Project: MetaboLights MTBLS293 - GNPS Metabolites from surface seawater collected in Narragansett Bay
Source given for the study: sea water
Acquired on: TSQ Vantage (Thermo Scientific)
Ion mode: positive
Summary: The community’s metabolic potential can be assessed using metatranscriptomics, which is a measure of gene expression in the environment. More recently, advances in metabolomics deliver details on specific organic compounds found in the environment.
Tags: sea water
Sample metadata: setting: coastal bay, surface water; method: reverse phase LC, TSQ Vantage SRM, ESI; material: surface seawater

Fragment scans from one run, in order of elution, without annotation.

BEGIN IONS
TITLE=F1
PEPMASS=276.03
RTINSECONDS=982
197.13 13
216.28 18
220.31 15
230.02 22
234.79 100
255.09 14
257.13 22
258.04 19
259.04 11
275.99 21
END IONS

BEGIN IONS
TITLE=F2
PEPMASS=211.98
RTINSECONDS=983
94.02 14
107.00 23
118.94 24
169.94 11
170.83 41
177.98 27
194.10 21
195.01 34
202.58 9
212.08 100
END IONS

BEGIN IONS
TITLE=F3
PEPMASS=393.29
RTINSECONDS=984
148.98 58
150.02 36
151.02 72
281.29 31
338.91 33
363.39 17
374.24 21
375.10 100
375.73 16
393.09 28
END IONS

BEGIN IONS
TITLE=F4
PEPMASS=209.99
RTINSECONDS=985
126.19 13
126.94 78
128.09 22
168.90 100
173.76 22
174.77 14
191.20 20
192.21 47
194.03 45
210.27 78
END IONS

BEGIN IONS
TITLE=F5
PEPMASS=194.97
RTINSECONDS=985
57.85 5
88.86 26
132.98 29
135.02 27
137.99 6
151.14 4
153.85 100
163.16 8
177.04 22
195.07 8
END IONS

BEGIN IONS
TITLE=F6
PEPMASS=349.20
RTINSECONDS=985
166.97 9
189.24 8
215.39 14
239.03 11
261.37 8
267.18 9
271.98 9
308.14 8
313.15 47
331.01 100
END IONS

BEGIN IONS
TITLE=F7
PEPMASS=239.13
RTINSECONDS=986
116.89 4
133.06 5
162.97 100
179.05 15
197.10 6
221.22 16
239.04 4
END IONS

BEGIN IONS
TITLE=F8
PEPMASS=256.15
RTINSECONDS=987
130.20 11
179.00 100
193.91 27
211.03 7
214.13 5
214.84 30
229.09 11
238.12 33
238.91 27
256.16 17
END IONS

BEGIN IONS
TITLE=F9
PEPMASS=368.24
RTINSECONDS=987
200.06 22
239.11 21
297.09 24
313.21 24
315.25 32
327.08 73
332.76 44
349.41 38
350.42 100
351.06 42
END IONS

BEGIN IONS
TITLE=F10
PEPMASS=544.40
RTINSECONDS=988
233.08 13
294.98 8
319.33 16
335.12 16
469.20 8
480.84 23
502.69 13
508.98 13
526.21 10
527.16 100
END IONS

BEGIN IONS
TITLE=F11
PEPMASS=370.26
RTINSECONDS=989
196.96 53
260.96 33
299.25 85
311.12 76
317.18 89
321.11 100
329.06 21
334.20 36
334.93 56
352.31 80
END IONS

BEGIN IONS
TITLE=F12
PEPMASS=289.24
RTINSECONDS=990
229.13 11
231.24 12
247.53 21
248.03 24
253.10 14
261.22 9
270.25 26
271.03 100
272.15 8
289.19 17
END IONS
